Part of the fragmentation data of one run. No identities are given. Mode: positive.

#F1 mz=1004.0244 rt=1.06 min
{"peakList": [[315.0787,95],[407.0024,86],[447.1871,114],[464.8093,140],[625.9841,103],[672.0651,124],[673.8167,88],[704.9263,145],[710.0053,142],[807.0203,144],[897.5673,119],[943.9917,999],[945.0222,212],[945.9697,107]]}

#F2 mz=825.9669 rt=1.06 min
{"peakList": [[244.0295,81],[349.0204,48],[485.3599,48],[521.8035,54],[531.8333,50],[557.4462,54],[636.9393,45],[640.7257,71],[669.0867,59],[693.9373,76],[737.8486,58],[822.0210,155],[823.0018,79],[825.9687,999]]}

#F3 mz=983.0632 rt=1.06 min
{"peakList": [[217.0420,109],[360.9922,120],[362.9259,107],[408.4352,101],[424.4826,115],[459.1434,98],[541.2363,111],[594.5886,105],[629.3852,96],[807.9844,113],[922.0117,999],[923.0106,441],[924.0026,223],[943.9866,98]]}

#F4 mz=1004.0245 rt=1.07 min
{"peakList": [[230.0398,108],[414.7522,143],[640.1173,227],[678.7847,210],[701.8561,151],[762.6546,123],[788.8146,137],[792.9843,155],[813.8466,127],[874.1150,116],[922.0034,345],[943.9962,999],[944.3080,135],[944.9851,323]]}

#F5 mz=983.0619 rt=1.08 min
{"peakList": [[280.9755,104],[345.1937,64],[356.1499,64],[469.1767,98],[658.4462,66],[697.8330,72],[737.0656,60],[786.8876,87],[897.9113,64],[922.0164,999],[923.0151,281],[924.0077,65],[943.9902,177],[944.9904,61]]}

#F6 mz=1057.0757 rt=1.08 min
{"peakList": [[480.4806,114],[531.2134,114],[762.6249,124],[795.7591,126],[809.3352,128],[921.9878,116],[922.0434,368],[923.0364,161],[943.9862,999],[944.0776,140],[945.0030,221],[968.7322,112],[1009.9320,121],[1047.9602,131]]}

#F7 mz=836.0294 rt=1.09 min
{"peakList": [[235.0988,145],[285.9782,181],[473.1905,113],[523.5207,127],[547.0854,113],[556.7230,144],[635.0036,142],[655.1846,139],[703.9553,120],[789.9889,103],[802.1339,113],[808.0021,999],[809.0074,261],[836.0328,763]]}

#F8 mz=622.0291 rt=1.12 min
{"peakList": [[200.0260,108],[314.9889,97],[328.9474,108],[331.9520,85],[340.0746,97],[395.0542,77],[408.8857,77],[428.0497,83],[430.9833,124],[532.9653,95],[537.9897,92],[540.0076,287],[558.0298,174],[622.0283,999]]}

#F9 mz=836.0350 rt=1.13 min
{"peakList": [[328.7303,151],[345.6556,163],[374.9814,136],[440.9339,180],[494.9471,165],[574.0003,161],[594.9386,149],[665.3986,191],[675.9714,144],[688.6714,155],[748.9659,157],[807.9990,609],[809.0035,241],[836.0299,999]]}

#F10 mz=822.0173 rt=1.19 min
{"peakList": [[344.8470,176],[406.8966,168],[443.0389,231],[466.8836,190],[488.5779,168],[581.0408,269],[581.9227,231],[620.9197,209],[648.7938,269],[670.9318,271],[689.9963,185],[731.9150,201],[749.2737,193],[822.0213,999]]}

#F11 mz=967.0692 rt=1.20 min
{"peakList": [[289.1897,130],[315.9276,147],[540.5244,130],[548.9521,143],[611.9235,139],[626.9981,161],[637.0342,186],[639.1618,132],[646.6638,174],[659.8912,132],[871.7907,130],[908.9512,145],[922.0224,999],[923.0247,252]]}

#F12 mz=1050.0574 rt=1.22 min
{"peakList": [[468.9966,128],[563.5477,117],[624.9447,133],[691.9195,120],[716.8166,145],[798.8076,139],[915.8076,171],[921.9995,999],[923.0049,170],[995.9618,151],[1005.9645,330],[1006.0242,151],[1011.9065,140],[1029.9141,137]]}

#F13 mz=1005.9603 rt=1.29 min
{"peakList": [[493.0353,146],[538.8636,120],[587.0037,120],[608.0385,164],[640.4440,110],[688.5371,118],[734.6250,137],[786.9387,106],[789.0002,110],[841.9768,117],[922.0086,136],[943.9926,999],[945.0066,221],[1005.9548,877]]}

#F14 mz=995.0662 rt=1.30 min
{"peakList": [[529.9990,120],[537.0167,141],[612.8186,88],[634.0206,77],[646.9241,126],[708.9009,83],[807.9937,90],[836.9705,82],[849.0637,81],[902.0251,86],[920.8184,121],[922.0081,999],[923.0193,267],[967.9600,138]]}

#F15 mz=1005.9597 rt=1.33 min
{"peakList": [[215.1237,83],[388.4415,111],[437.0338,96],[507.4921,112],[547.5084,85],[647.4103,73],[658.4204,91],[676.9034,108],[677.7405,77],[680.4268,89],[710.7179,66],[943.9971,919],[944.9875,103],[1005.9667,999]]}

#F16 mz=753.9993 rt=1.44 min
{"peakList": [[279.2263,114],[399.1313,112],[447.9094,93],[456.0727,80],[473.4179,145],[516.8170,105],[543.4338,173],[563.4385,174],[622.9700,109],[709.0320,84],[711.9606,999],[712.9561,136],[713.9639,439],[739.8689,89]]}

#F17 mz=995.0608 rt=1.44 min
{"peakList": [[401.0079,70],[531.0013,120],[531.5024,78],[561.1535,90],[600.7581,96],[606.8090,80],[609.7712,63],[686.9281,65],[720.9107,62],[787.3602,88],[890.8911,70],[922.0001,999],[922.0916,80],[923.0137,108]]}

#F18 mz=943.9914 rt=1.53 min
{"peakList": [[261.1104,50],[387.9230,37],[401.9969,47],[424.4861,47],[490.9683,44],[632.3783,44],[678.8058,44],[694.8278,47],[710.8025,51],[715.7976,43],[724.8663,48],[732.8754,42],[836.0223,42],[943.9895,999]]}

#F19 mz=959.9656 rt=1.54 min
{"peakList": [[291.1382,121],[399.1278,94],[530.7263,84],[582.9319,94],[622.3170,132],[654.8993,84],[686.7065,138],[727.9794,109],[744.9658,89],[764.8660,104],[788.8914,100],[924.0254,97],[941.4894,106],[958.0012,999]]}

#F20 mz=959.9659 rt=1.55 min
{"peakList": [[291.1554,111],[415.0483,107],[456.0722,95],[462.9366,94],[476.5017,142],[480.4850,185],[481.2821,102],[540.0714,91],[645.9926,88],[654.8438,88],[678.4830,115],[771.8604,88],[806.9182,95],[957.9822,999]]}

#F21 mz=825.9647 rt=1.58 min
{"peakList": [[256.0514,39],[412.8837,64],[521.1120,39],[547.9689,43],[605.9004,48],[649.0609,43],[656.9415,39],[678.7849,47],[696.9729,50],[717.6115,40],[750.8022,58],[822.0181,106],[823.0224,55],[825.9642,999]]}

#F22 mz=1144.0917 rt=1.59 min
{"peakList": [[223.0971,999],[225.0669,157],[241.1060,129],[588.0225,166],[714.4410,182],[730.9998,148],[779.7912,159],[856.9663,174],[861.7112,129],[865.6389,131],[890.4482,134],[922.0098,161],[943.9854,770],[944.6467,153]]}

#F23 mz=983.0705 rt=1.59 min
{"peakList": [[221.0751,102],[399.1306,74],[429.4500,93],[459.4185,141],[489.4907,110],[502.9113,119],[538.4422,92],[618.1653,80],[666.7722,76],[921.6534,95],[921.9979,999],[923.0111,360],[924.0203,136],[943.9992,206]]}

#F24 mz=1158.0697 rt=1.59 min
{"peakList": [[237.0746,999],[325.1611,87],[490.8978,127],[491.4810,90],[558.4661,77],[763.1289,86],[767.8540,85],[782.7222,72],[873.2579,85],[943.9918,354],[963.0247,70],[972.0130,81],[1128.0227,73],[1131.8987,97]]}

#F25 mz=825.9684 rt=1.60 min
{"peakList": [[229.9874,69],[263.8968,52],[384.9144,59],[396.9738,70],[469.8974,58],[476.8770,50],[483.0102,56],[547.0004,49],[561.9286,49],[573.8998,49],[635.9216,78],[822.0475,66],[823.0132,71],[825.9630,999]]}

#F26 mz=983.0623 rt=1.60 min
{"peakList": [[291.9771,87],[388.1291,73],[397.1173,105],[399.1185,84],[432.0872,71],[456.1189,120],[469.5091,107],[535.5109,87],[736.2540,97],[737.0117,76],[789.9742,80],[824.4181,76],[922.0137,999],[923.0103,145]]}

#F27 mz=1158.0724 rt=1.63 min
{"peakList": [[232.8282,96],[233.0738,122],[237.0732,999],[238.0747,316],[253.9832,107],[282.1781,131],[393.1588,83],[499.4632,107],[537.6857,95],[789.7076,86],[833.9094,123],[889.8767,116],[943.9758,374],[945.0084,170]]}

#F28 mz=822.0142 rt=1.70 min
{"peakList": [[320.9070,294],[330.0458,291],[416.0387,172],[440.8818,178],[469.9196,192],[502.8993,210],[521.1559,184],[551.7736,192],[552.1634,329],[576.8179,227],[594.8877,215],[605.7904,204],[617.1389,198],[822.0141,999]]}

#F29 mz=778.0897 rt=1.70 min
{"peakList": [[251.0506,142],[282.9739,117],[454.9364,86],[488.9824,99],[506.0209,152],[515.9545,99],[520.1798,106],[529.7720,147],[553.9786,106],[566.8483,89],[693.9891,999],[717.5604,87],[720.1076,127],[753.1722,119]]}

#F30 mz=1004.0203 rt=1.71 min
{"peakList": [[228.9860,73],[310.1960,75],[516.4948,107],[550.9446,70],[603.7260,71],[659.0309,81],[692.2819,89],[717.5818,87],[786.8707,70],[830.9867,70],[858.7567,74],[922.0059,137],[943.9928,999],[945.0021,211]]}

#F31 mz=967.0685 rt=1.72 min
{"peakList": [[196.1044,160],[305.1017,151],[418.4199,197],[440.9837,103],[614.9130,110],[694.1429,166],[709.9832,99],[749.6679,178],[787.3181,155],[830.5314,156],[842.5439,120],[922.0099,999],[923.0155,210],[948.9945,103]]}

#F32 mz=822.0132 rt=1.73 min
{"peakList": [[241.0700,320],[447.9253,253],[466.8916,373],[495.9521,249],[499.9996,449],[536.9727,263],[546.4076,473],[572.9496,335],[581.9657,253],[600.5418,311],[614.6144,277],[698.5748,382],[787.2268,249],[822.0092,999]]}

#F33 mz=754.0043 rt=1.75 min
{"peakList": [[206.0555,121],[281.0570,105],[328.8926,102],[331.0548,102],[363.0529,123],[391.1714,139],[474.8945,111],[502.8685,99],[529.9876,99],[535.0696,104],[586.0219,102],[634.4356,123],[711.9519,999],[713.9450,138]]}

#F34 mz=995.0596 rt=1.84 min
{"peakList": [[360.4457,119],[549.1983,155],[637.1207,133],[649.3276,148],[670.0636,115],[678.7250,122],[708.9258,123],[745.9133,135],[752.8866,109],[786.8690,154],[866.9475,135],[872.7643,148],[922.0093,999],[923.0080,359]]}

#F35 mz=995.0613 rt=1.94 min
{"peakList": [[275.0551,75],[449.3688,89],[510.8493,74],[576.5909,86],[590.7037,87],[603.2381,128],[687.0852,89],[696.9056,61],[728.8477,104],[782.2372,64],[789.9996,100],[922.0133,999],[923.0204,276],[979.9726,65]]}

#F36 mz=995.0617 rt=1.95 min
{"peakList": [[165.0034,93],[307.0029,96],[466.9101,78],[469.9714,137],[531.9976,94],[612.7354,120],[634.0697,81],[664.0233,85],[676.0529,87],[723.8481,105],[825.7668,81],[922.0114,999],[922.0901,123],[923.0268,212]]}

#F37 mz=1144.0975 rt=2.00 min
{"peakList": [[223.0929,999],[263.1265,47],[464.3156,52],[485.5478,62],[582.8084,46],[603.5298,38],[700.7882,39],[840.5746,52],[922.0058,48],[943.9930,627],[944.9899,138],[962.8600,47],[995.9407,38],[1104.0350,52]]}

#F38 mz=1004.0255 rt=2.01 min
{"peakList": [[318.0265,147],[443.4175,102],[471.1503,113],[482.4752,152],[542.5161,109],[598.0714,118],[611.2154,166],[626.7371,112],[714.7555,130],[756.6962,102],[829.9908,132],[922.0217,169],[943.9953,999],[944.9805,129]]}

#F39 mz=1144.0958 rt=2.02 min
{"peakList": [[204.8955,85],[209.0845,82],[223.0935,999],[441.2825,72],[772.0108,72],[783.5931,73],[836.6009,87],[841.7465,92],[923.0148,90],[943.9866,585],[944.9890,119],[946.0097,82],[993.8892,74],[1139.9615,78]]}

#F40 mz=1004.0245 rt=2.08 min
{"peakList": [[255.1156,121],[361.2037,145],[389.4317,147],[480.9813,190],[696.9797,137],[821.9826,159],[822.8972,137],[830.8876,135],[872.7565,133],[922.0136,302],[923.0421,147],[943.9937,999],[944.3246,191],[945.0029,468]]}

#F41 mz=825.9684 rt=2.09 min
{"peakList": [[290.0045,105],[481.1180,70],[507.0108,69],[525.0275,71],[532.0219,60],[569.7098,61],[655.9067,86],[684.8841,61],[693.9478,232],[703.0101,61],[713.0884,73],[716.9693,60],[822.0402,156],[825.9667,999]]}

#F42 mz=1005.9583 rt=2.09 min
{"peakList": [[311.1130,194],[360.4071,294],[428.5113,197],[450.9551,168],[498.5237,246],[797.5744,157],[827.0458,155],[922.0125,329],[922.7670,157],[943.9907,999],[944.0915,269],[944.9870,172],[946.0155,182],[947.0014,219]]}

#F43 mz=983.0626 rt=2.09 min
{"peakList": [[381.1161,114],[387.9252,164],[420.4472,142],[582.2384,133],[614.9966,133],[646.9798,132],[668.8345,126],[669.6007,119],[799.1351,124],[832.8591,153],[922.0114,999],[922.2787,139],[923.0209,464],[943.9742,311]]}

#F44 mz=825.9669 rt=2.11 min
{"peakList": [[265.1374,49],[284.0171,58],[306.8351,77],[312.7491,56],[446.8841,70],[462.7442,76],[579.9708,58],[636.7653,50],[650.0281,59],[662.8032,71],[670.1093,80],[693.9489,56],[821.9925,64],[825.9723,999]]}

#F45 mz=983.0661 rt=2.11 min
{"peakList": [[265.1424,76],[342.0091,83],[490.7128,115],[556.8644,102],[592.8956,71],[595.7726,90],[603.0198,74],[625.8727,120],[722.0328,71],[922.0129,999],[922.0859,132],[923.0049,233],[925.0419,115],[943.9996,266]]}

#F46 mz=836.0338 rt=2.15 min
{"peakList": [[392.8268,156],[466.8504,118],[472.8688,115],[475.0389,175],[616.7647,175],[626.6523,171],[646.8066,151],[675.9903,189],[763.1287,166],[808.0012,888],[808.0952,113],[809.0040,195],[809.9943,206],[836.0272,999]]}

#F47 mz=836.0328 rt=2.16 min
{"peakList": [[223.0629,134],[359.1615,81],[457.1494,102],[500.9419,93],[582.9318,128],[586.8414,96],[659.2373,114],[676.9879,86],[696.9784,81],[725.8865,89],[807.9997,999],[808.9940,113],[810.4833,81],[836.0269,330]]}

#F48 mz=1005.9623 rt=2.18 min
{"peakList": [[303.9695,101],[408.9195,64],[451.9425,78],[507.4987,63],[524.1274,70],[573.4617,61],[632.7330,73],[724.8412,61],[805.9360,60],[922.0275,70],[943.9928,999],[944.9905,95],[1002.0391,61],[1005.9675,846]]}

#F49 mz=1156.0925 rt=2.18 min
{"peakList": [[198.1176,82],[307.2623,92],[309.1346,92],[328.1042,85],[602.5207,106],[608.4913,91],[811.9531,107],[881.9766,98],[943.9923,999],[944.9907,200],[1005.9914,81],[1007.9330,91],[1063.0308,99],[1070.9747,99]]}

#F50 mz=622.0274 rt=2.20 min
{"peakList": [[321.9703,116],[335.9359,86],[413.9801,119],[420.3163,108],[421.9948,94],[423.3602,113],[434.8500,101],[465.1039,114],[477.9908,89],[480.9283,165],[505.0487,107],[540.0059,176],[568.8126,126],[622.0258,999]]}

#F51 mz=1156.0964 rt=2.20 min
{"peakList": [[211.1318,82],[216.9487,75],[235.1015,88],[236.0998,102],[257.0643,79],[569.3701,140],[762.2549,110],[822.3737,101],[836.7290,102],[922.0087,110],[943.9968,999],[944.9864,173],[947.8124,78],[979.4000,70]]}

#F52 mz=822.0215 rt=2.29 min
{"peakList": [[414.9414,116],[437.0625,132],[449.9265,174],[522.7832,126],[545.0403,116],[551.0070,116],[556.0142,338],[592.7693,118],[668.9359,188],[688.9254,120],[730.7593,166],[789.9936,114],[799.1365,156],[822.0239,999]]}

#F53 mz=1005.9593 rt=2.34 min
{"peakList": [[329.1867,100],[347.0969,122],[476.4674,121],[488.9511,126],[549.4934,103],[634.8569,91],[701.1402,78],[715.8796,84],[750.0627,80],[841.8176,100],[853.1036,92],[943.9837,772],[945.0308,147],[1005.9618,999]]}

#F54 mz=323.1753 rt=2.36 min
{"peakList": [[187.0806,95],[208.0728,73],[215.2415,42],[233.0911,72],[236.1097,227],[250.0841,112],[257.1027,79],[263.1292,40],[275.1378,118],[286.9262,97],[323.1791,999]]}

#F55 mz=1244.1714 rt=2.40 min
{"peakList": [[323.1775,999],[323.2367,146],[324.0620,142],[324.1777,344],[370.4378,135],[676.5040,146],[718.5508,186],[761.9902,125],[873.8859,124],[921.8317,157],[943.9823,137],[957.6960,152],[982.6614,127],[1005.9678,132]]}

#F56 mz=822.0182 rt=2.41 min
{"peakList": [[344.1779,132],[345.1552,121],[479.8419,131],[496.4898,120],[521.1313,171],[544.1470,145],[577.9891,116],[598.8397,121],[605.8685,219],[636.8393,132],[678.0765,145],[726.0341,113],[782.3511,112],[822.0186,999]]}

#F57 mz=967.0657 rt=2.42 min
{"peakList": [[333.8884,130],[421.0482,142],[440.9856,132],[458.5523,166],[564.9014,164],[571.9225,128],[598.3630,141],[607.7994,175],[616.8147,157],[616.8569,171],[659.8566,139],[711.9739,137],[759.0505,142],[922.0077,999]]}

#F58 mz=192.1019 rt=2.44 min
{"peakList": [[174.0909,22],[192.1020,999]]}

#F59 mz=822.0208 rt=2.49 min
{"peakList": [[413.2649,69],[489.3147,83],[504.9050,74],[514.3847,105],[529.8156,87],[536.7487,78],[539.6969,113],[569.9813,91],[575.1500,84],[577.9176,73],[582.9151,80],[619.3343,111],[620.8802,97],[822.0163,999]]}

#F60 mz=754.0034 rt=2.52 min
{"peakList": [[202.0789,162],[282.9946,133],[301.0662,122],[410.0105,164],[495.3922,184],[507.8319,131],[563.9217,140],[569.1655,183],[571.0436,129],[577.0999,124],[662.8703,140],[711.9590,999],[713.9338,227],[713.9870,146]]}

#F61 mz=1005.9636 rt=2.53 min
{"peakList": [[229.9262,152],[564.7262,110],[659.9084,128],[737.5108,180],[745.0037,123],[747.9954,109],[896.0776,109],[902.0447,107],[922.0286,326],[943.9854,999],[944.9653,164],[945.0056,107],[983.8917,117],[1005.9676,924]]}

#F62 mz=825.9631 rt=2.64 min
{"peakList": [[323.0461,70],[330.1956,63],[352.9359,83],[373.9499,114],[485.1350,57],[513.1068,55],[513.8802,53],[531.0038,66],[573.0596,59],[581.9422,58],[602.1255,73],[660.9244,66],[760.0506,57],[825.9658,999]]}

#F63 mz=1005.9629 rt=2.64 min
{"peakList": [[330.0745,127],[396.9050,171],[429.0070,132],[493.4969,225],[625.4323,139],[658.5541,157],[703.1544,171],[781.9638,127],[794.8636,145],[888.9031,155],[922.0107,238],[943.9910,538],[945.0773,221],[1005.9585,999]]}

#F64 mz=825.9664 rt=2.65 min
{"peakList": [[279.1501,67],[329.1238,130],[397.1358,67],[442.1682,88],[448.1831,107],[449.2543,68],[509.0612,75],[555.1139,70],[622.1238,96],[691.0121,72],[717.9017,89],[752.0862,90],[822.0089,145],[825.9708,999]]}

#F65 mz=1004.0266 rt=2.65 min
{"peakList": [[296.1523,182],[301.0665,131],[339.1070,148],[346.0342,135],[465.4111,155],[526.9040,182],[559.9078,131],[652.9804,140],[732.7960,140],[801.8497,135],[879.0885,141],[943.9896,999],[945.1432,182],[946.0317,148]]}

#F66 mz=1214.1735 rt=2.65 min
{"peakList": [[235.0488,108],[291.0760,128],[291.1552,121],[293.1723,999],[294.1702,190],[299.1180,107],[514.8512,115],[656.0963,117],[770.0099,105],[880.0169,131],[898.5058,152],[943.9879,392],[999.0231,155],[1002.4078,120]]}

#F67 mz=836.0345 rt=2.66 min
{"peakList": [[331.1547,110],[455.9230,110],[486.0275,133],[490.8806,118],[532.9108,115],[542.0009,120],[564.0786,115],[634.7538,147],[685.0971,112],[744.1542,141],[789.9845,131],[802.6271,128],[808.0052,524],[836.0278,999]]}

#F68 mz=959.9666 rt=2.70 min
{"peakList": [[386.9933,179],[397.0853,190],[419.0479,198],[423.0241,196],[467.2689,249],[480.4849,181],[527.9235,169],[546.9512,209],[620.0701,213],[717.0502,314],[722.8744,202],[757.0369,207],[842.0827,175],[957.9952,999]]}

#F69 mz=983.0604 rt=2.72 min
{"peakList": [[476.0006,149],[527.1702,135],[587.2074,232],[588.1941,180],[605.1754,151],[663.4941,149],[708.5382,128],[723.9340,123],[735.9847,128],[890.9810,135],[921.7250,120],[922.0067,999],[923.0175,235],[945.2548,151]]}

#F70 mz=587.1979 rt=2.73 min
{"peakList": [[286.1893,124],[304.8010,117],[322.0278,134],[348.0832,132],[357.1665,154],[360.0898,171],[381.0847,131],[424.9998,114],[425.1985,209],[437.0862,131],[455.1582,173],[479.1438,122],[483.0498,114],[587.2004,999]]}

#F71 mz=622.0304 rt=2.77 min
{"peakList": [[211.0384,158],[259.0843,150],[267.0455,138],[312.0887,124],[335.1076,111],[361.0009,136],[361.2579,160],[417.0023,114],[444.9709,123],[449.1086,112],[468.0536,124],[491.1418,128],[540.0158,420],[622.0369,999]]}

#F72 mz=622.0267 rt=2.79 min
{"peakList": [[241.0518,103],[287.0807,108],[325.1917,125],[344.0287,131],[354.7920,94],[385.0728,143],[393.9669,126],[441.0564,90],[455.9868,131],[459.4163,103],[484.0721,123],[486.7274,101],[541.0206,145],[622.0252,999]]}

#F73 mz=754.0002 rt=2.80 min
{"peakList": [[265.0197,185],[292.0087,142],[308.9502,170],[309.2031,161],[334.9872,142],[399.0348,142],[422.8645,164],[467.0995,183],[524.1282,170],[571.2054,138],[704.2224,160],[711.9547,999],[712.9528,161],[713.9630,337]]}

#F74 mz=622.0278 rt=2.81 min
{"peakList": [[259.0399,126],[269.9968,105],[306.9637,94],[329.9543,105],[351.1216,145],[386.8086,147],[396.9311,107],[405.0804,111],[408.0837,94],[444.2206,95],[513.0776,90],[568.2980,92],[586.9526,145],[622.0300,999]]}

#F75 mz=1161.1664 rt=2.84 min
{"peakList": [[240.1593,999],[241.1662,221],[300.9412,88],[342.1411,77],[371.2546,93],[479.1294,81],[527.9173,81],[606.6665,80],[811.8032,80],[922.0100,107],[943.9826,130],[944.0779,87],[944.9890,80],[1016.3424,83]]}

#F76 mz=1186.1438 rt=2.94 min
{"peakList": [[203.1608,143],[247.1271,223],[261.2234,141],[269.1298,190],[271.1224,192],[291.1160,170],[373.1843,187],[431.1658,198],[698.8698,163],[700.4746,190],[823.1512,183],[857.2349,180],[943.9910,999],[1053.9323,149]]}

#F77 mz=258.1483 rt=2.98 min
{"peakList": [[170.0741,32],[176.8903,38],[185.0939,267],[185.9410,28],[193.0452,101],[195.0838,59],[203.0664,68],[213.0908,999],[214.0912,170],[221.0794,68],[242.2076,33]]}

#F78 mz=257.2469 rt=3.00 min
{"peakList": [[170.0690,88],[184.0811,78],[185.0968,208],[195.0794,142],[197.1133,37],[198.0665,112],[199.0733,101],[211.0713,48],[211.1092,67],[213.0906,999],[214.0920,86],[214.1226,47],[225.1065,53],[241.0163,46]]}

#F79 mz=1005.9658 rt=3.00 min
{"peakList": [[593.6404,194],[603.6072,171],[718.7375,147],[724.8594,145],[757.0399,229],[768.1160,154],[768.2049,142],[771.5669,154],[810.1570,174],[898.8986,149],[922.0217,216],[943.9889,999],[955.0212,142],[1005.9613,848]]}

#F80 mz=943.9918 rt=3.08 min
{"peakList": [[316.0460,67],[480.4849,65],[482.4724,74],[489.4931,67],[505.0364,153],[529.2573,94],[549.9767,92],[560.4072,74],[560.8861,74],[591.9457,88],[681.8721,66],[723.9074,90],[922.0117,88],[943.9930,999]]}

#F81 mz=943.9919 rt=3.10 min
{"peakList": [[385.0379,109],[469.0742,86],[480.4764,81],[490.0026,93],[498.9981,115],[507.4994,152],[612.8173,86],[626.5530,78],[657.9716,93],[669.9268,102],[692.8513,83],[902.0045,131],[904.1209,86],[943.9854,999]]}

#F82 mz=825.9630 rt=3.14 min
{"peakList": [[283.0659,650],[317.9447,642],[419.1732,763],[457.1413,999],[464.9747,731],[483.0262,723],[514.6037,812],[522.8845,666],[535.3005,658],[545.5082,909],[577.5333,796],[589.1724,788],[822.0160,828],[823.0074,666]]}

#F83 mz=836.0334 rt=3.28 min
{"peakList": [[233.0752,172],[277.9795,208],[312.1963,142],[326.1414,148],[394.9754,163],[434.3060,131],[497.1625,155],[562.9541,126],[571.1037,133],[601.9861,190],[623.0616,146],[641.1175,183],[808.0077,999],[836.0331,621]]}

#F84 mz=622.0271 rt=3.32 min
{"peakList": [[213.1343,114],[221.0873,88],[250.9148,85],[283.0923,116],[291.1211,114],[337.0404,99],[424.9740,87],[457.9757,121],[472.9172,84],[519.0703,104],[540.0079,99],[582.3007,88],[619.2655,96],[622.0251,999]]}

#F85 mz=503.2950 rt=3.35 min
{"peakList": [[190.1210,102],[197.1335,125],[209.1506,115],[260.2373,143],[293.1517,143],[327.0884,101],[332.6626,112],[347.0243,107],[353.8802,95],[365.2507,166],[421.2116,153],[436.1496,143],[497.0748,97],[503.2963,999]]}

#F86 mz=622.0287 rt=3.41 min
{"peakList": [[289.9341,132],[291.0734,194],[301.1758,146],[329.1502,153],[379.9963,152],[410.0304,156],[444.0824,132],[465.1004,146],[475.9917,194],[503.2880,131],[540.0022,177],[547.2594,127],[551.2596,128],[622.0305,999]]}

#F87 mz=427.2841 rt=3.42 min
{"peakList": [[169.0187,173],[189.0877,206],[195.1124,205],[202.1195,149],[216.1229,999],[253.1658,198],[261.0780,165],[263.1046,137],[277.1929,280],[280.0702,143],[317.1845,196],[331.2168,135],[353.2132,159],[369.0610,165]]}

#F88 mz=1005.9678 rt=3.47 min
{"peakList": [[291.1525,161],[419.2213,161],[544.3218,191],[587.4276,205],[607.3843,159],[609.4515,207],[667.1594,159],[693.7189,175],[779.6277,167],[793.0496,169],[922.0016,218],[944.0009,794],[974.0981,163],[1005.9638,999]]}

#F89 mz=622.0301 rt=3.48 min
{"peakList": [[253.1056,140],[256.9546,146],[277.1833,162],[303.8924,141],[317.0687,260],[318.0669,188],[363.0653,174],[435.1331,157],[441.2958,150],[453.9807,157],[536.8353,138],[540.0048,327],[617.1717,145],[622.0237,999]]}

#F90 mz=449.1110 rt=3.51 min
{"peakList": [[202.9842,106],[220.1707,117],[238.1654,110],[243.0591,151],[277.1645,127],[287.0545,999],[303.0458,640],[316.1168,123],[317.1465,102],[325.0435,138],[365.1504,109],[398.2311,129],[419.1791,122],[433.2049,102]]}

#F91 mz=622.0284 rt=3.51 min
{"peakList": [[311.1802,120],[328.2093,148],[340.2263,128],[341.1171,129],[378.0002,140],[397.0920,145],[426.1992,152],[428.8307,119],[441.5336,122],[450.6856,145],[477.9877,155],[501.0745,120],[558.0087,265],[622.0339,999]]}

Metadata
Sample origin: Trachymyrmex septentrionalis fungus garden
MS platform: maXis
Run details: material: fungus garden; method: C18 reversed phase, ESI, maXis Q-TOF; extract: dichloromethane/methanol
Study: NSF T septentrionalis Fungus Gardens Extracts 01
